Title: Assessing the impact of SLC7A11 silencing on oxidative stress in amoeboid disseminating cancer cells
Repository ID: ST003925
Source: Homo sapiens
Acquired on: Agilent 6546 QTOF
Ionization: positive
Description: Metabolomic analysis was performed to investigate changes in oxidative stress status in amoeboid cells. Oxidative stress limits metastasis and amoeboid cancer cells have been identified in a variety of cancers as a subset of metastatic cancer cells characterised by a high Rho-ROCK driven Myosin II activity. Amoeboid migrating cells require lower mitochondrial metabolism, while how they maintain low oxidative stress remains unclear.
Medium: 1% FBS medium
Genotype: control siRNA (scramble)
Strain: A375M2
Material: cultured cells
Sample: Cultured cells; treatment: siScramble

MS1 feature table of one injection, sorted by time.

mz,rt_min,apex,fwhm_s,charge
200.236,14.30,1.3e4,5,-
295.150,14.31,7.1e3,7,-
202.215,14.31,5.4e3,5,-
289.139,14.35,8.9e3,9,-
235.204,14.35,7.0e3,15,-
353.191,14.35,5.5e3,6,-
356.325,14.35,5.2e3,5,-
490.295,14.36,7.9e3,11,-
348.849,14.38,5.8e3,102,-
514.297,14.41,1.6e4,4,1
318.276,14.41,5.4e3,8,-
424.109,14.43,2.2e4,6,1
611.431,14.43,6.1e3,15,-
589.449,14.45,1.6e4,7,1
267.118,14.46,6.5e3,9,-
492.254,14.46,5.7e3,5,-
360.272,14.48,1.6e4,5,1
311.190,14.48,6.3e3,20,-
345.309,14.50,2.5e4,5,1
355.329,14.50,1.1e4,6,1
348.185,14.50,5.4e3,5,-
467.393,14.51,9.0e3,6,1
235.129,14.53,6.3e3,11,-
300.082,14.53,6.2e3,6,-
270.277,14.53,6.1e3,7,-
381.307,14.53,6.1e3,4,-
163.107,14.53,5.5e3,5,-
446.371,14.53,5.1e3,7,-
449.095,14.58,7.1e3,5,-
608.230,14.60,6.6e3,6,1
626.241,14.60,5.4e3,8,-
336.176,14.61,1.4e4,5,-
320.293,14.61,5.4e3,6,-
337.197,14.66,1.6e4,6,1
281.097,14.66,7.7e3,7,-
226.251,14.68,1.4e4,5,-
183.112,14.68,8.4e3,5,-
353.192,14.68,6.0e3,7,-
362.324,14.68,5.7e3,4,-
318.298,14.70,7.5e3,5,-
450.808,14.70,5.1e3,81,-
523.177,14.71,1.4e4,6,1
299.108,14.71,6.2e3,8,-
329.351,14.73,8.0e3,9,-
491.127,14.75,7.0e3,5,-
212.117,14.78,1.5e4,5,-
373.217,14.78,9.1e3,13,1
213.145,14.78,7.3e3,7,-
313.142,14.78,5.5e3,4,-
445.274,14.78,5.5e3,18,-
214.927,14.81,8.4e3,9,-
119.085,14.83,1.8e4,5,-
191.106,14.83,1.6e4,6,-
172.168,14.83,6.4e3,5,-
477.162,14.85,5.6e3,6,-
356.350,14.85,4.9e3,6,-
366.140,14.86,5.1e3,5,-
339.335,14.88,6.5e3,11,-
355.330,14.91,8.8e3,6,-
365.191,14.91,5.3e3,14,-
271.273,14.93,2.2e4,7,1
356.333,14.93,5.0e3,4,-
296.329,14.95,7.6e3,6,-
206.189,14.95,5.6e3,5,-
320.330,14.96,1.1e4,8,-
296.254,14.96,7.7e3,5,-
377.348,14.98,2.3e4,8,1
279.155,14.98,1.3e4,7,-
337.356,14.98,6.5e3,8,-
257.169,14.98,5.6e3,9,-
417.287,14.98,5.6e3,9,-
397.179,14.98,5.5e3,6,-
240.231,15.00,2.1e4,7,1
453.207,15.00,2.0e4,6,1
501.387,15.00,6.5e3,6,-
323.265,15.00,5.2e3,5,-
567.275,15.01,1.0e4,7,1
230.246,15.05,1.3e4,6,-
553.364,15.05,5.0e3,29,-
295.067,15.06,1.5e4,5,-
539.150,15.08,1.4e4,5,1
240.134,15.08,1.3e4,6,-
218.152,15.08,9.0e3,7,-
431.196,15.08,5.5e3,5,-
362.324,15.11,1.6e4,6,1
384.306,15.11,9.8e3,6,1
433.181,15.11,8.4e3,69,1
255.112,15.11,6.5e3,7,-
285.288,15.13,2.1e4,6,1
268.298,15.13,7.5e3,8,-
252.267,15.13,7.4e3,6,-
186.221,15.15,1.3e4,6,-
501.385,15.15,7.1e3,6,-
266.283,15.15,6.2e3,7,-
326.314,15.16,1.0e4,5,-
214.927,15.16,7.5e3,17,-
391.126,15.16,5.8e3,5,-
519.310,15.16,5.4e3,19,-
397.340,15.18,2.1e4,6,1
548.338,15.18,8.1e3,13,1
